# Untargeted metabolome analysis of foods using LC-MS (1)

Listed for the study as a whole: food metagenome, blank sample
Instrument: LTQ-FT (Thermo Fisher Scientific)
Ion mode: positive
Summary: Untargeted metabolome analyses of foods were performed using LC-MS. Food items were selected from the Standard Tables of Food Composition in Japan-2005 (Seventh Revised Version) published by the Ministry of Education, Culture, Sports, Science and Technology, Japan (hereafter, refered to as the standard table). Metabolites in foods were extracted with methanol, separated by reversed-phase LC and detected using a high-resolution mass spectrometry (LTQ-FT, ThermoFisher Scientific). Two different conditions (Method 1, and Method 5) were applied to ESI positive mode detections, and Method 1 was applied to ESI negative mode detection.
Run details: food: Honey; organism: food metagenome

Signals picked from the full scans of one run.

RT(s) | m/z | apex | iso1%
2663 | 567.186 | 2.3e4 | 29
2664 | 749.280 | 3.9e4 | 32
2664 | 386.181 | 3.5e4 | 19
2664 | 725.323 | 3.3e4 | 33
2664 | 778.233 | 2.2e4 | -
2664 | 690.592 | 1.8e4 | -
2664 | 671.290 | 1.7e4 | 42
2664 | 613.867 | 1.5e4 | -
2666 | 327.144 | 3.2e4 | -
2666 | 690.576 | 2.3e4 | -
2666 | 789.225 | 1.7e4 | -
2666 | 552.462 | 1.4e4 | -
2669 | 613.845 | 2.3e4 | -
2669 | 430.186 | 1.6e4 | -
2669 | 552.470 | 1.5e4 | -
2673 | 690.561 | 1.9e4 | -
2673 | 366.212 | 1.7e4 | -
2676 | 552.464 | 1.3e4 | -
2677 | 581.186 | 3.5e4 | 29
2677 | 613.847 | 2.0e4 | -
2679 | 789.209 | 1.5e4 | -
2681 | 690.561 | 1.8e4 | -
2681 | 613.835 | 1.8e4 | -
2688 | 690.539 | 1.8e4 | -
2688 | 211.096 | 1.3e4 | -
2697 | 789.193 | 1.3e4 | -
2698 | 625.176 | 2.0e4 | 26
2698 | 590.165 | 1.7e4 | 41
2698 | 416.076 | 1.6e4 | -
2702 | 331.175 | 2.0e4 | -
2702 | 394.176 | 1.4e4 | -
2704 | 778.233 | 3.8e4 | -
2704 | 596.139 | 3.0e4 | -
2704 | 327.144 | 2.7e4 | 18
2704 | 430.186 | 2.5e4 | 23
2704 | 781.240 | 1.5e4 | 29
2705 | 725.322 | 3.4e4 | 31
2705 | 743.352 | 2.3e4 | -
2705 | 613.836 | 2.1e4 | -
2705 | 552.456 | 1.4e4 | -
2707 | 707.312 | 6.8e4 | 36
2707 | 386.181 | 3.7e4 | 22
2709 | 711.177 | 3.6e4 | 36
2709 | 690.558 | 2.2e4 | -
2711 | 613.820 | 2.2e4 | -
2711 | 744.365 | 2.0e4 | 41
2711 | 690.548 | 2.0e4 | -
2711 | 552.440 | 1.4e4 | -
2712 | 271.165 | 1.5e4 | -
2714 | 781.257 | 2.6e4 | -
2714 | 303.191 | 2.4e4 | 18
2716 | 749.320 | 2.8e4 | 43
2716 | 331.175 | 2.1e4 | -
2716 | 613.843 | 1.9e4 | -
2718 | 690.585 | 1.8e4 | -
2718 | 613.854 | 1.7e4 | -
2720 | 613.836 | 1.5e4 | -
2721 | 387.162 | 1.5e4 | -
2725 | 533.249 | 3.3e4 | -
2730 | 1048.603 | 1.7e4 | 50
2732 | 347.123 | 2.3e4 | 22
2736 | 389.207 | 2.2e4 | 28
2737 | 311.149 | 3.5e4 | 19
2737 | 691.317 | 2.9e4 | 32
2737 | 687.338 | 1.7e4 | 45
2739 | 690.572 | 1.8e4 | -
2739 | 613.844 | 1.5e4 | -
2741 | 781.256 | 2.7e4 | 37
2741 | 751.295 | 1.4e4 | 32
2741 | 359.149 | 1.3e4 | -
2743 | 311.149 | 3.7e4 | 18
2743 | 746.380 | 1.8e4 | 31
2745 | 341.138 | 2.0e4 | -
2746 | 366.212 | 2.1e4 | 26
2746 | 690.555 | 2.1e4 | -
2746 | 430.186 | 1.5e4 | 25
2746 | 789.207 | 1.5e4 | -
2748 | 225.147 | 3.3e4 | 17
2748 | 349.185 | 1.7e4 | -
2750 | 613.829 | 2.0e4 | -
2750 | 538.228 | 1.4e4 | -
2750 | 552.446 | 1.3e4 | -
2752 | 613.819 | 1.9e4 | -
2753 | 789.190 | 1.5e4 | -
2755 | 690.540 | 1.9e4 | -
2755 | 552.437 | 1.3e4 | -
2757 | 207.138 | 2.8e4 | 16
2757 | 348.201 | 1.8e4 | -
2759 | 331.175 | 2.5e4 | 18
2759 | 613.834 | 1.7e4 | -
2759 | 207.137 | 1.7e4 | 14
2761 | 350.217 | 2.5e4 | 18
2763 | 207.138 | 2.0e4 | -
2764 | 446.181 | 1.5e4 | 26
2766 | 690.544 | 1.9e4 | -
2768 | 340.118 | 3.4e4 | 22
2777 | 311.149 | 4.8e4 | -
2779 | 535.265 | 2.3e4 | 32
2781 | 751.335 | 3.4e4 | 36
2781 | 348.173 | 1.8e4 | -
